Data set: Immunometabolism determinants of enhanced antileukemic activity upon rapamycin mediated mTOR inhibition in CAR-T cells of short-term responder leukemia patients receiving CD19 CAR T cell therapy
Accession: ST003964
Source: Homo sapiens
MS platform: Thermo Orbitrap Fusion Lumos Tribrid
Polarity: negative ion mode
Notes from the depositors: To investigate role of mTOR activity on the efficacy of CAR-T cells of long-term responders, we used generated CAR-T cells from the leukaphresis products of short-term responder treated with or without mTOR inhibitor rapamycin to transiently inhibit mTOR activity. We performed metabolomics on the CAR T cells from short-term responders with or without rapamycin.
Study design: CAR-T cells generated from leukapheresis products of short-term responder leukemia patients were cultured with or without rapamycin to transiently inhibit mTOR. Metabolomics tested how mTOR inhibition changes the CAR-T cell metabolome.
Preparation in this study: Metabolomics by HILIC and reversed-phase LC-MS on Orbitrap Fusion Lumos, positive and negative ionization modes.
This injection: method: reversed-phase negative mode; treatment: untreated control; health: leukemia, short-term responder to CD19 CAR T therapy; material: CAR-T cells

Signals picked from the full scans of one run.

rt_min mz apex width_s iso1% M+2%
1.06 657.3876 1.5e6 7 - -
1.06 1166.7889 1.4e6 6 22 -
1.06 971.3173 1.4e6 6 74 -
1.06 1208.7719 1.2e6 7 34 -
1.06 997.3242 1.2e6 7 98 -
1.06 1242.7653 1.0e6 6 41 -
1.06 1031.3181 9.9e5 7 67 -
1.06 1073.2987 9.7e5 6 74 -
1.06 1047.4720 9.1e5 5 - -
1.06 1002.1471 8.8e5 6 - -
1.06 1107.2929 8.3e5 6 72 -
1.06 1115.4595 7.8e5 6 108 -
1.06 1160.7849 7.7e5 5 - -
1.07 656.8857 3.9e7 8 12 4
1.07 766.8535 7.8e6 7 20 -
1.07 834.8411 6.7e6 7 21 -
1.07 868.8342 5.6e6 7 22 -
1.07 902.8281 5.4e6 6 22 -
1.07 936.8220 4.6e6 6 24 -
1.07 827.3559 2.3e6 7 - -
1.07 630.8796 2.0e6 7 16 -
1.07 801.3488 2.0e6 7 75 -
1.07 699.3680 1.7e6 7 83 -
1.07 835.3428 1.7e6 7 85 -
1.07 1005.3111 1.3e6 7 67 -
1.07 1039.3049 1.1e6 6 76 -
1.07 1070.1346 1.0e6 5 - -
1.07 1268.7713 9.0e5 6 - -
1.07 1141.2863 8.8e5 6 69 -
1.07 1276.7593 8.8e5 6 38 -
1.07 1065.3120 8.7e5 7 92 -
1.07 1030.1343 7.6e5 6 - -
1.08 452.9230 6.1e7 8 8 3
1.08 520.9102 5.8e7 8 9 4
1.08 588.8979 5.6e7 8 11 4
1.08 384.9352 5.2e7 9 7 3
1.08 732.8599 8.0e6 7 20 -
1.08 800.8471 7.3e6 7 20 -
1.08 698.8664 6.6e6 7 21 -
1.08 664.8729 4.7e6 7 20 -
1.08 1012.7964 3.8e6 6 29 9
1.08 1004.8092 3.4e6 7 24 -
1.08 910.8149 2.9e6 6 32 -
1.08 1080.7839 2.6e6 6 27 9
1.08 767.3550 2.3e6 7 69 -
1.08 978.8027 2.2e6 6 35 -
1.08 733.3617 2.1e6 7 78 -
1.08 1106.7909 2.0e6 7 30 -
1.08 903.3299 1.9e6 6 64 -
1.08 869.3360 1.9e6 7 64 -
1.08 1148.7716 1.9e6 6 34 -
1.08 1140.7847 1.6e6 7 39 -
1.08 1114.7772 1.5e6 6 58 -
1.08 1216.7589 1.4e6 6 35 -
1.08 937.3237 1.3e6 7 85 -
1.08 665.3747 1.2e6 6 77 -
1.08 1052.7965 9.7e5 5 - -
1.08 1284.7459 9.5e5 6 38 -
1.08 1182.7646 9.5e5 5 61 -
1.08 1007.4718 8.1e5 5 - -
1.08 911.3166 7.7e5 6 120 -
1.09 316.9480 5.9e7 9 6 2
1.09 248.9605 5.4e7 9 5 2
1.09 604.8721 1.9e7 6 10 10
1.09 672.8596 1.6e7 6 13 11
1.09 740.8468 1.4e7 6 16 9
1.09 180.9731 1.3e7 9 4 -
1.09 808.8339 1.1e7 6 19 9
1.09 876.8211 7.4e6 6 23 9
1.09 944.8085 5.3e6 6 23 11
1.09 842.8275 3.7e6 6 30 -
1.09 774.8403 3.3e6 6 28 -
1.09 706.8533 2.9e6 5 26 -
1.09 1046.7899 1.6e6 6 52 -
1.09 918.8025 1.3e6 5 - -
1.09 952.7956 1.0e6 5 52 -
1.09 843.3293 1.0e6 4 109 -
1.09 809.3358 9.9e5 6 - -
1.09 775.3423 9.7e5 6 97 -
1.09 945.3101 8.5e5 6 141 -
1.09 1020.7832 8.5e5 4 33 -
1.09 877.3229 8.3e5 6 - -
1.09 707.3550 8.1e5 5 93 -
1.09 979.3046 8.1e5 6 96 -
1.10 112.9856 6.3e7 2 2 1
1.10 536.8841 1.9e7 6 9 9
1.10 468.8968 1.5e7 6 8 8
1.10 400.9095 8.3e6 6 6 9
1.10 332.9220 5.8e6 6 5 6
1.10 756.8204 3.6e6 4 16 15
1.10 620.8460 3.4e6 4 11 14
1.10 688.8333 3.0e6 5 11 16
1.10 824.8080 2.7e6 4 15 -
1.10 552.8583 2.7e6 4 - -
1.10 264.9343 2.6e6 5 - -
1.10 892.7950 2.0e6 4 17 17
1.10 484.8707 1.8e6 4 - -
1.10 782.8283 1.5e6 5 29 -
1.10 960.7829 1.5e6 4 26 -
1.10 896.8937 1.4e6 3 - -
1.10 816.8213 1.3e6 4 36 -
1.10 828.9067 1.2e6 3 - -
1.10 850.8152 1.2e6 5 38 -
1.10 854.9132 1.2e6 2 - -
1.10 964.8814 1.2e6 3 - -
1.10 862.9002 1.2e6 3 - -
1.10 748.8335 1.1e6 4 - -
1.10 884.8084 1.1e6 4 35 -
1.10 922.9012 1.1e6 3 - -
1.10 888.9065 1.0e6 2 - -
1.10 1054.7779 1.0e6 3 - -
1.10 986.7899 1.0e6 5 36 -
1.10 741.3486 9.9e5 5 - -
1.10 786.9258 9.7e5 2 - -
1.10 820.9196 9.7e5 3 - -
1.10 1028.7704 9.4e5 5 - -
1.10 836.8925 9.4e5 3 - -
1.10 638.8660 8.9e5 5 - -
1.10 1013.2983 8.8e5 6 125 -
1.10 128.9595 8.8e5 5 - -
1.10 760.9189 8.6e5 2 - -
1.10 998.8744 8.5e5 2 - -
1.10 1032.8688 8.2e5 2 - -
1.11 509.0411 7.1e6 3 14 -
1.11 577.0287 5.9e6 3 15 6
1.11 645.0166 5.4e6 3 18 7
1.11 713.0038 5.1e6 3 20 8
1.11 780.9912 4.6e6 3 21 12
1.11 848.9782 3.3e6 3 24 -
1.11 796.9652 2.0e6 3 - -
1.11 660.9906 2.0e6 2 - -
1.11 916.9655 2.0e6 3 25 -
1.11 728.9777 2.0e6 3 - -
1.11 864.9521 1.5e6 3 - -
1.11 984.9534 1.4e6 3 - -
1.11 593.0029 1.4e6 2 - -
1.11 932.9397 1.3e6 3 - -
1.11 525.0150 1.3e6 2 - -
1.11 1000.9271 1.2e6 2 - -
1.11 714.8418 1.2e6 5 32 -
1.11 794.9126 1.1e6 3 - -
1.11 457.0281 9.3e5 2 - -
1.11 1052.9408 8.8e5 2 - -
1.11 938.8752 8.6e5 2 - -
1.12 305.0790 1.5e7 3 10 4
1.12 441.0540 7.2e6 3 13 -
1.12 373.0662 5.7e6 3 12 -
1.12 510.8815 1.5e6 2 - -
1.12 395.9571 1.2e6 2 - -
1.13 237.0915 3.2e7 5 8 4
1.13 254.9264 7.0e6 2 - -
1.13 322.9139 5.9e6 2 - -
1.13 390.9012 4.5e6 3 - -
1.13 458.8890 3.5e6 2 - -
1.13 225.0616 2.9e6 2 - -
1.13 526.8761 2.5e6 2 - -
1.13 191.9949 1.8e6 2 - -
1.13 497.1723 1.7e6 3 - -
1.13 306.9193 1.7e6 2 - -
1.13 442.8943 1.4e6 2 - -
1.13 374.9064 1.4e6 2 - -
1.13 238.9316 1.4e6 2 - -
1.13 338.8884 8.3e5 2 - -
1.14 164.9571 9.2e6 2 - -
1.14 287.9868 1.1e6 3 - -
1.14 145.0619 1.0e6 4 - -
1.15 124.0074 1.2e7 4 2 4
1.15 357.0504 8.1e6 2 9 -
1.15 215.0328 7.4e6 3 6 33
1.15 162.8392 4.8e6 2 - -
1.15 295.0502 4.8e6 2 7 33
1.15 243.9663 4.6e6 3 - -
1.15 335.0686 4.1e6 3 10 5
1.15 477.0093 3.5e6 2 - -
1.15 116.9286 2.7e6 3 - -
1.15 363.9253 2.5e6 2 - -
1.15 596.9686 2.2e6 2 - -
1.15 132.0303 1.8e6 3 - -
1.15 415.0093 1.8e6 2 - -
1.15 514.8048 1.8e6 2 - -
1.15 384.0881 1.7e6 2 - -
1.15 483.8840 1.7e6 2 - -
1.15 181.9661 1.7e6 2 - -
1.15 574.9862 1.7e6 2 - -
1.15 452.8051 1.6e6 2 - -
1.15 455.0277 1.6e6 2 - -
1.15 478.8283 1.2e6 2 - -
1.15 716.9271 1.2e6 2 - -
1.15 390.8046 1.2e6 2 - -
1.15 392.8017 1.1e6 2 - -
1.15 454.8024 1.0e6 2 - -
1.15 421.8841 9.8e5 2 - -
1.15 603.8434 9.8e5 2 - -
1.15 536.7868 9.5e5 2 - -
1.15 694.9452 9.3e5 2 - -
1.15 581.8611 8.4e5 2 - -
1.15 407.9459 8.1e5 2 - -
1.15 214.0487 7.8e5 3 - -
1.15 301.9251 7.4e5 2 - -
1.16 154.9284 1.9e7 6 - -
